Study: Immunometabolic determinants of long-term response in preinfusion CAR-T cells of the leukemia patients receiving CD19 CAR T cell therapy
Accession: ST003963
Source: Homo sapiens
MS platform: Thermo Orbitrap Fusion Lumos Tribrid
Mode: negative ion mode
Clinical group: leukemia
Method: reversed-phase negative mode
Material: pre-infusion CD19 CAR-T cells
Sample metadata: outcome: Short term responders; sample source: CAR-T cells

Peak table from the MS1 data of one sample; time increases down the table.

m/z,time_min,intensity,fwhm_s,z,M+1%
305.0236,11.92,8.2e4,6,-,-
265.9510,11.92,2.3e5,6,-,-
391.8973,11.92,9.0e4,3,-,-
401.9258,11.93,3.1e5,5,-,-
469.9132,11.93,2.5e5,4,-,-
238.9318,11.93,2.2e5,4,-,-
605.8879,11.93,1.4e5,3,-,-
102.9569,11.93,1.1e5,6,-,-
190.9940,11.93,9.6e4,6,-,-
673.8755,11.93,8.1e4,2,-,-
306.9194,11.94,2.2e5,5,-,-
537.9011,11.94,2.0e5,4,-,-
374.9069,11.94,1.7e5,4,-,-
536.8847,11.94,1.6e5,3,-,-
578.8693,11.94,1.4e5,3,-,-
468.8970,11.94,1.0e5,3,-,-
604.8726,11.94,9.8e4,3,-,-
308.9164,11.94,9.0e4,3,-,-
748.5287,11.94,7.9e4,4,-,-
342.8730,11.94,7.3e4,3,-,-
551.0346,11.94,5.7e4,2,-,-
510.8817,11.95,2.2e5,3,-,-
442.8944,11.95,2.1e5,4,-,-
656.8860,11.95,1.6e5,3,-,-
742.5404,11.95,1.3e5,14,-,-
724.8735,11.95,1.0e5,3,-,-
870.5485,11.95,8.3e4,5,-,-
118.9270,11.95,8.1e4,13,-,-
672.8599,11.95,7.0e4,3,-,-
332.9224,11.95,6.9e4,3,-,-
831.5959,11.95,6.6e4,10,-,-
128.9598,11.95,6.5e4,5,-,-
410.8606,11.95,5.1e4,2,-,-
185.0033,11.95,5.0e4,6,-,-
194.9068,11.96,8.7e4,7,-,-
133.9238,11.96,7.8e4,7,-,-
826.5610,11.96,7.5e4,11,-,-
183.9920,11.96,7.4e4,9,-,-
279.0070,11.96,5.8e4,9,-,-
142.9291,11.96,5.6e4,6,-,-
856.6037,11.96,4.6e4,3,-,-
829.5802,11.97,8.2e4,11,-,-
367.9069,11.97,7.3e4,5,-,-
184.9165,11.97,6.3e4,3,-,-
327.0076,11.97,5.3e4,6,-,-
128.9287,11.97,5.0e4,7,-,-
311.0138,11.97,4.6e4,4,-,-
101.9339,11.98,1.2e5,9,-,-
248.9732,11.98,1.2e5,7,-,-
299.9194,11.98,7.3e4,7,-,-
394.8911,11.98,5.6e4,3,-,-
173.0035,11.98,5.6e4,6,-,-
178.9939,11.98,4.7e4,6,-,-
118.9243,12.00,1.0e5,5,-,-
398.8871,12.01,6.4e4,3,-,-
464.8790,12.01,6.0e4,3,-,-
328.9041,12.02,1.7e5,4,-,-
396.8915,12.02,1.7e5,4,-,-
362.9414,12.02,8.6e4,2,-,-
294.9535,12.02,8.5e4,3,-,-
330.8995,12.02,7.0e4,4,-,-
226.9661,12.03,2.6e5,4,-,-
260.9165,12.03,1.5e5,6,-,-
262.9119,12.03,6.7e4,5,-,-
121.9048,12.03,6.5e4,8,-,-
165.8946,12.03,6.3e4,8,-,-
163.8977,12.04,2.1e5,6,-,-
119.9077,12.04,1.8e5,7,-,-
272.9592,12.04,1.4e5,3,-,-
310.9314,12.04,1.1e5,6,-,-
130.9367,12.04,7.5e4,5,-,-
480.3101,12.04,5.8e4,6,-,-
378.9188,12.04,5.8e4,10,-,-
374.8971,12.04,5.7e4,2,-,-
408.8473,12.04,5.2e4,3,-,-
424.9118,12.04,4.9e4,3,-,-
148.9500,12.04,4.9e4,3,-,-
196.9228,12.04,4.6e4,4,-,-
410.8429,12.04,4.5e4,4,-,-
340.8598,12.05,3.4e5,4,-,-
390.8744,12.05,2.8e5,4,-,-
308.9059,12.05,1.6e5,3,-,-
418.8949,12.05,1.6e5,2,-,-
458.8622,12.05,1.4e5,5,-,-
470.8177,12.05,1.3e5,2,-,-
202.0518,12.05,1.2e5,4,-,-
177.9034,12.05,1.1e5,6,-,-
392.8701,12.05,1.1e5,4,-,-
356.9243,12.05,1.0e5,3,-,-
104.9291,12.05,9.9e4,4,-,-
436.8677,12.05,9.5e4,3,-,-
504.8555,12.05,9.2e4,3,-,-
201.9988,12.05,8.8e4,6,-,-
202.4719,12.05,8.7e4,11,-,-
147.9471,12.05,8.4e4,5,-,-
323.8849,12.05,7.5e4,2,-,-
438.8639,12.05,7.1e4,2,-,-
101.9415,12.05,7.1e4,5,-,-
148.9392,12.05,6.8e4,4,-,-
193.9268,12.05,6.7e4,6,-,-
540.8010,12.05,6.4e4,3,-,-
166.9245,12.05,6.2e4,5,-,-
460.8576,12.05,6.1e4,3,-,-
812.5821,12.05,4.8e4,9,1,60
332.8269,12.05,4.8e4,4,-,-
149.9370,12.05,4.7e4,5,-,-
456.8368,12.05,4.6e4,2,-,-
314.8544,12.05,4.4e4,3,-,-
324.8825,12.06,3.5e5,4,-,-
342.8553,12.06,2.5e5,4,-,-
452.8453,12.06,2.5e5,3,-,-
372.9019,12.06,2.3e5,4,-,-
102.9336,12.06,2.0e5,5,-,-
434.8721,12.06,2.0e5,3,-,-
164.9275,12.06,1.8e5,5,-,-
178.9492,12.06,1.7e5,4,-,-
520.8324,12.06,1.6e5,4,-,-
112.9993,12.06,1.5e5,18,-,-
118.9664,12.06,1.3e5,4,-,-
440.8893,12.06,1.3e5,3,-,-
454.8407,12.06,1.2e5,3,-,-
502.8599,12.06,1.1e5,3,-,-
189.9320,12.06,1.1e5,5,-,-
191.9467,12.06,1.0e5,6,-,-
588.8201,12.06,1.0e5,3,-,-
538.8050,12.06,9.4e4,4,-,-
472.8132,12.06,8.9e4,2,-,-
319.8897,12.06,8.5e4,3,-,-
344.8516,12.06,8.1e4,4,-,-
338.8594,12.06,7.5e4,5,-,-
570.8473,12.06,7.3e4,3,-,-
145.9419,12.06,7.3e4,5,-,-
246.8865,12.06,6.9e4,5,-,-
486.8822,12.06,6.4e4,2,-,-
326.8800,12.06,6.2e4,3,-,-
522.8281,12.06,6.0e4,3,-,-
278.8972,12.06,5.1e4,2,-,-
294.8855,12.06,4.9e4,3,-,-
526.8495,12.06,4.5e4,5,-,-
337.8625,12.06,4.4e4,3,-,-
804.5747,12.07,3.1e5,11,1,42
854.5923,12.07,1.9e5,5,1,46
828.5764,12.07,1.8e5,14,-,-
320.8867,12.07,1.4e5,3,-,-
187.9421,12.07,1.3e5,17,-,-
830.5916,12.07,1.3e5,13,-,-
747.5668,12.07,1.2e5,7,1,63
775.5980,12.07,1.2e5,7,1,50
568.3624,12.07,1.0e5,6,1,29
362.8757,12.07,9.3e4,9,-,-
361.8901,12.07,7.0e4,3,-,-
136.8947,12.07,6.5e4,7,-,-
312.8583,12.07,6.2e4,3,-,-
827.5654,12.07,5.5e4,9,-,-
170.8712,12.07,5.0e4,12,-,-
126.8811,12.07,5.0e4,6,-,-
832.6054,12.07,4.8e4,10,1,44
788.5453,12.07,4.4e4,6,-,-
180.9737,12.08,3.1e5,12,-,-
168.8366,12.08,4.6e4,5,-,-
204.9558,12.08,4.4e4,7,-,-
230.9561,12.09,1.2e5,6,-,-
256.9553,12.09,1.2e5,7,-,-
154.9744,12.09,1.1e5,9,-,-
170.8334,12.09,6.6e4,5,-,-
233.1547,12.11,6.4e4,178,-,-
299.1490,12.11,4.5e4,13,-,-
206.9720,12.12,2.0e5,18,-,-
117.9288,12.12,1.8e5,6,-,-
132.8680,12.12,1.3e5,9,-,-
195.0452,12.12,4.4e4,25,-,-
134.8655,12.13,8.1e4,11,-,-
201.6826,12.17,7.5e4,6,-,-
128.0355,12.18,1.2e5,18,-,-
121.0446,12.18,9.9e4,13,-,-
118.9243,12.18,6.2e4,10,-,-
132.8680,12.23,8.1e4,6,-,-
197.9641,12.24,5.2e4,16,-,-
111.0201,12.25,7.4e4,14,-,-
202.4754,12.26,5.3e4,10,-,-
178.9781,12.29,8.0e4,32,-,-
111.0201,12.33,8.4e4,6,-,-
267.8480,12.34,4.6e4,25,-,-
125.8733,12.35,2.6e5,5,-,-
219.8456,12.35,1.7e5,20,-,-
221.8425,12.35,1.1e5,23,-,-
265.8511,12.35,6.1e4,27,-,-
215.8686,12.36,3.4e5,16,-,-
255.8225,12.36,3.4e5,9,-,-
257.8195,12.36,3.3e5,10,-,-
127.8704,12.36,1.7e5,5,-,-
217.8656,12.37,2.3e5,16,-,-
225.8975,12.37,1.8e5,16,-,-
259.8163,12.37,1.1e5,10,-,-
227.8945,12.37,5.4e4,19,-,-
180.9000,12.37,5.2e4,7,-,-
135.9022,12.37,4.8e4,17,-,-
209.8338,12.38,3.6e5,6,-,-
125.8734,12.38,2.7e5,6,-,-
179.8412,12.38,2.4e5,5,1,3
